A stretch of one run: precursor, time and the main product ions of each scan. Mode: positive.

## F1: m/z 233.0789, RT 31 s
233.081,100%  215.094,11%  105.035,11%  186.112,10%  163.074,9%  127.051,9%  225.121,8%  159.114,7%  164.070,7%  190.081,7%  144.106,7%  168.105,7%  199.117,7%  218.051,7%  167.074,6%  204.104,6%  168.078,6%  171.027,6%  197.007,6%  198.016,5%  205.083,5%  101.022,5%  86.097,5%  188.074,5%  209.049,5%  196.075,5%  132.011,5%  146.078,5%  214.045,5%  112.084,4%  160.071,4%  179.001,4%  100.071,4%  216.089,4%  101.063,4%  187.138,4%

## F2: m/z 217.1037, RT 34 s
217.106,100%  198.108,7%  215.021,6%  158.087,6%  204.058,5%  186.038,5%  207.021,5%  144.138,4%  190.084,4%  197.008,4%  85.031,4%  111.094,4%  179.003,4%  129.106,4%  164.055,4%  196.059,3%  189.063,3%  200.125,3%  100.073,3%  127.045,3%  170.086,3%  194.051,3%  154.944,3%  190.044,3%  133.100,3%  84.078,2%  105.031,2%  175.017,2%  199.070,2%  135.046,2%  121.067,2%  172.127,2%  198.049,2%  200.087,2%

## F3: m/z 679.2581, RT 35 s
365.136,100%  337.105,58%  366.144,22%  338.104,8%  367.138,6%  366.091,6%  533.089,4%  208.983,4%  391.008,4%  333.061,4%  198.105,4%  365.026,4%  442.147,4%  324.060,4%  343.194,4%  179.000,4%  365.201,4%  150.084,4%  292.122,4%  384.016,3%  343.153,3%  364.138,3%  600.158,3%  676.194,3%  651.048,3%

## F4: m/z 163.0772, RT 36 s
163.076,100%  105.033,53%  127.074,13%  139.983,7%  143.064,7%  121.029,7%  122.057,6%  143.954,5%  153.032,5%  139.049,5%  85.984,5%  95.050,5%  82.062,5%  117.053,4%

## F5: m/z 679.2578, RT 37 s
365.136,100%  337.103,53%  366.139,24%  338.109,18%  365.077,7%  367.149,6%

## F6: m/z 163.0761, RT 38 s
163.077,100%  105.035,57%  128.086,7%  127.075,6%  139.951,6%  86.059,5%  118.064,5%  121.027,5%  130.999,4%  134.086,4%  102.080,3%  148.067,3%  83.074,3%  81.045,3%

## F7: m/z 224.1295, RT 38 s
165.055,100%  121.030,24%  124.040,7%  166.056,6%  139.060,6%  178.095,5%  196.089,5%  197.055,4%  177.091,4%  189.110,4%  198.112,4%  182.027,4%  189.982,4%  162.057,4%  180.959,4%  105.036,4%  131.049,4%  160.992,4%  205.021,4%  126.054,3%  182.990,3%  202.118,3%  102.063,3%  120.996,3%  161.056,3%  171.117,3%  205.128,3%

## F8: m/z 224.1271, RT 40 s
165.056,100%  224.125,73%  121.028,22%  166.059,10%  215.057,6%  165.027,5%  176.029,5%  178.099,4%  149.094,4%  141.962,4%  139.034,4%  151.042,4%  171.090,4%  139.113,4%  206.073,4%  137.084,3%  92.879,3%  198.102,3%  163.084,3%  74.891,3%  215.022,3%

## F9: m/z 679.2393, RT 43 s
365.136,100%  337.107,45%  366.142,32%  338.107,15%  234.083,5%  337.053,4%  338.059,4%  367.152,4%  411.177,3%  510.319,3%

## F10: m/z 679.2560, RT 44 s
365.135,100%  337.104,78%  366.140,26%  338.103,15%  367.141,7%  243.102,5%  375.162,5%  365.184,4%  339.115,4%  337.051,4%  306.134,4%  614.580,4%  364.819,3%  170.976,3%  366.087,3%  549.992,3%

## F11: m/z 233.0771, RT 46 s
233.079,100%  197.015,11%  215.001,9%  209.061,6%  187.151,6%  198.011,5%  129.051,4%  123.116,4%  188.111,4%  194.037,4%  219.139,4%  86.095,4%  105.029,3%  145.088,3%  217.102,3%  200.057,3%  204.020,3%  221.094,3%  192.063,3%  109.067,3%  113.963,3%  170.063,3%  189.066,3%  125.019,2%  154.935,2%  135.081,2%  196.993,2%  118.031,2%  218.075,2%  99.042,2%

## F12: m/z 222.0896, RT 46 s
222.087,100%  134.060,43%  204.076,28%  174.007,11%  149.053,10%  165.055,9%  143.910,9%  207.063,8%  119.088,8%  187.988,8%  105.036,8%  145.091,8%  160.117,8%  175.035,8%  215.002,8%  152.068,7%  207.035,7%  181.952,6%  99.043,6%  152.985,6%  163.030,6%  176.106,6%  154.047,5%  169.926,5%  199.036,5%  203.092,5%  122.061,5%  123.084,5%  159.094,5%  204.040,5%  204.917,5%  118.071,4%  194.067,4%  198.959,4%  121.025,4%  141.958,4%

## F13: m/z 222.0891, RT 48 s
222.088,100%  134.059,45%  204.074,32%  207.062,14%  193.036,14%  165.060,11%  144.817,11%  198.953,11%  139.110,11%  162.054,10%  157.034,9%  159.056,9%  206.099,9%  180.044,8%  203.073,8%  210.053,8%  215.026,8%  164.998,7%  84.079,7%  160.110,7%  168.113,7%  156.946,6%  187.111,6%  205.074,6%  152.067,6%  124.073,5%

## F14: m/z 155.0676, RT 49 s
155.068,100%  132.024,13%  134.941,10%  81.072,9%  113.968,8%  118.047,7%  94.067,7%  110.061,7%  111.047,6%  79.055,5%  140.046,5%

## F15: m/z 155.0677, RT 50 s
155.068,100%  131.975,24%  138.052,11%  95.051,10%  113.094,9%  140.041,8%  116.985,8%  152.945,8%  136.014,8%  113.962,6%  115.033,6%  99.043,6%  109.097,6%  122.032,5%  131.945,5%  138.093,5%  83.062,4%

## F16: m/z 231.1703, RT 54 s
184.131,100%  86.100,62%  105.035,45%  209.067,44%  132.101,43%  215.020,35%  218.079,34%  185.176,33%  194.154,31%  217.047,29%  168.079,28%  114.090,26%  125.097,25%  190.092,25%  183.142,23%  197.114,22%  198.056,22%  199.044,22%  217.103,21%  128.077,20%  158.976,20%  147.947,19%  166.122,19%  166.159,19%  212.162,19%  213.169,19%  188.079,18%  204.051,18%  212.099,18%  139.043,18%  206.054,18%  148.088,17%  137.990,16%  203.023,15%  203.053,15%  212.987,15%

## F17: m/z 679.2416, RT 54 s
365.135,100%  337.104,52%  366.136,28%  338.109,8%  547.921,4%  510.925,4%  205.099,4%  533.122,3%  578.341,3%  560.822,3%

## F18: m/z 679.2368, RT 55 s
365.136,100%  337.107,29%  366.139,24%  338.107,14%  367.139,6%  347.024,3%

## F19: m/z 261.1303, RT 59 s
261.129,100%  180.092,24%  171.085,19%  143.104,16%  125.095,7%  217.074,6%  215.031,6%  183.102,6%  147.019,5%  213.072,5%  235.083,5%  247.132,5%  86.047,4%  111.961,4%  171.199,4%  217.041,4%  146.061,4%  130.090,4%  181.096,4%  182.089,4%  259.215,4%  173.080,4%  185.051,4%  121.060,4%  191.036,4%  113.058,3%  144.084,3%  168.102,3%  245.070,3%  249.072,3%  138.070,3%  166.092,3%  181.041,3%  214.090,3%  215.064,3%  243.113,3%

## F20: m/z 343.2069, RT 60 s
183.099,100%  163.078,40%  184.103,12%  105.034,10%

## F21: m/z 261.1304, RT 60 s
261.129,100%  180.090,16%  143.108,12%  125.098,10%  171.083,7%  217.078,6%  162.081,5%  187.005,4%  142.067,3%  146.031,3%  126.926,3%  245.042,3%  150.058,3%  188.981,3%  179.026,3%  175.047,3%  179.051,3%  129.034,3%  126.064,2%  191.040,2%  123.082,2%  99.045,2%  101.057,2%  115.989,2%  144.116,2%  242.143,2%  109.031,2%  244.047,2%  155.038,2%  221.076,2%  109.105,2%  184.062,2%  214.998,2%  77.020,2%  130.084,2%  133.068,2%

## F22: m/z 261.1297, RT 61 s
261.129,100%  180.091,10%  143.105,4%  245.095,4%  215.040,4%  173.089,4%  242.103,4%  172.089,3%  242.131,3%  208.096,3%  169.857,3%  201.015,3%  209.086,3%  252.129,3%  256.037,3%  132.986,3%  162.084,3%  177.080,3%  235.919,3%  252.896,3%  244.105,3%  125.101,2%  132.100,2%  139.065,2%  232.121,2%  199.074,2%  251.126,2%  93.070,2%  181.996,2%  237.036,2%  170.108,2%  192.000,2%  214.103,2%  243.030,2%  147.051,2%  150.055,2%

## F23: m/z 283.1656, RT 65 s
283.166,100%  183.110,12%  258.917,12%  264.085,12%  121.036,10%  178.108,10%  279.012,10%  167.083,9%  221.137,9%  80.049,9%  218.081,9%  105.032,8%  197.009,8%  267.063,8%  274.917,8%  194.976,8%  177.067,7%  225.076,7%  262.061,7%  170.126,7%  237.162,7%  181.061,7%  127.112,6%  178.983,6%  181.031,6%  203.070,6%  111.043,6%  118.088,6%  146.881,6%  163.054,6%  198.018,6%  223.069,6%  140.070,6%  179.085,5%  165.053,5%  205.983,5%

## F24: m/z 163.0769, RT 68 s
163.077,100%  105.033,50%  106.042,16%  101.120,14%  144.136,8%  139.035,5%

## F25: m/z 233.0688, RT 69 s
105.033,100%  179.000,54%  144.977,40%  217.951,36%  186.016,33%  215.177,29%  140.046,28%  216.063,28%  174.890,26%  215.023,25%  227.975,25%  143.997,23%  145.964,23%  148.038,20%  209.030,20%  158.051,18%  160.095,18%  216.968,17%

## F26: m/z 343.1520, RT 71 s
163.075,100%  105.032,19%  164.080,10%  237.057,9%  183.100,5%  238.066,4%  152.066,4%

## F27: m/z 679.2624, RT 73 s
365.139,100%  337.103,41%  366.140,24%  338.107,12%  339.112,3%  637.863,3%  434.904,3%

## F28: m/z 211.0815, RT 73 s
149.060,100%  211.082,78%  105.033,24%  201.014,6%  150.066,6%  186.864,5%  117.039,4%  95.050,4%  154.034,4%  167.094,4%  123.043,3%  136.930,3%  189.019,3%  95.084,3%  142.123,3%  157.055,3%  187.065,3%  193.119,3%  196.058,3%

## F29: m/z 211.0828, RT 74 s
149.059,100%  211.083,97%  105.033,32%  154.061,17%  134.060,7%  165.011,5%  197.036,5%  163.042,5%  154.944,4%  135.082,4%  138.064,4%  97.077,4%  169.055,4%  129.103,4%  199.051,4%  95.049,3%  116.001,3%  110.051,3%  125.095,3%  150.065,3%  178.967,3%  86.095,3%  119.038,3%  125.051,3%  164.108,3%  194.118,3%  195.054,3%

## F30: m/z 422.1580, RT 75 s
422.157,100%  210.085,38%  182.056,37%  211.085,17%  204.058,10%  167.080,8%  337.095,8%  145.046,8%  407.052,8%  165.057,7%  190.995,7%  313.205,7%  282.076,7%  367.193,7%  365.136,7%  105.025,6%  148.029,6%  97.078,6%  180.986,6%  280.119,6%  287.014,6%  331.210,6%  316.067,6%  420.089,6%  169.123,6%  170.999,6%  184.063,6%  316.151,6%  361.169,6%  405.801,6%  222.043,5%  264.116,5%  376.213,5%  402.117,5%  183.103,5%  215.056,5%

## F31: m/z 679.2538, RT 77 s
365.135,100%  337.103,63%  366.142,25%  338.104,12%  160.985,4%  374.107,4%  378.977,3%  367.148,3%

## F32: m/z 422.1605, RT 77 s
422.162,100%  210.087,59%  182.057,42%  188.078,8%  338.111,8%  182.131,7%  398.146,6%  365.152,6%  317.052,6%  348.112,6%  420.218,6%  298.138,5%  162.976,5%  170.035,5%  329.974,5%  253.123,5%  367.183,5%  182.026,5%  265.063,5%  328.003,5%  337.104,5%  338.828,5%  313.125,4%  342.025,4%  210.057,4%  249.912,4%  295.197,4%  383.073,4%  162.954,4%  208.068,4%  197.019,4%  269.124,4%  164.050,4%  188.106,4%  192.045,4%  208.112,4%

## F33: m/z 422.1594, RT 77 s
422.161,100%  210.087,41%  182.055,25%  199.002,10%  183.060,8%  211.085,6%  265.142,5%  180.991,5%  403.162,4%  225.111,4%  233.085,4%  151.034,3%  362.805,3%  205.048,3%  299.020,3%  358.681,3%  168.072,3%  293.119,3%  341.819,3%  347.009,3%  371.000,3%  149.061,3%  157.079,3%  402.846,3%  420.188,3%  114.062,3%  195.015,3%  374.079,3%  210.159,3%  252.068,3%  271.121,3%  276.856,3%  388.075,3%  388.177,3%  420.136,3%  102.127,2%

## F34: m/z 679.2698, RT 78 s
365.136,100%  337.105,55%  366.141,30%  338.109,9%  367.134,6%  365.083,4%  676.294,4%  542.562,4%  368.149,3%

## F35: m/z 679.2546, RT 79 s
365.136,100%  337.105,47%  366.140,26%  338.108,14%

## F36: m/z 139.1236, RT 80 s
139.121,100%  125.028,13%  107.025,11%  101.952,9%  111.081,6%  97.989,5%

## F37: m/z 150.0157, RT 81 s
105.032,100%  150.015,37%  106.038,21%  132.009,17%  137.030,9%  110.008,8%  144.979,8%  122.019,7%  77.036,7%  133.927,6%

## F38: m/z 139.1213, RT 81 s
139.122,100%  123.105,8%  95.048,7%  113.041,7%

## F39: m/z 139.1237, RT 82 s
139.124,100%  82.052,7%  97.065,7%  96.080,6%  116.906,6%  121.021,5%

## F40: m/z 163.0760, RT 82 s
163.077,100%  105.035,57%  77.039,13%  118.943,10%  85.064,10%  131.004,8%  140.014,8%  150.974,8%  100.109,8%  139.039,8%  89.061,7%  111.030,7%

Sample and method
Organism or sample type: Homo sapiens
Acquired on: maXis
Material: feces
Study: Danone fermentation study
Tags: fecal, fermentation, fermented foods
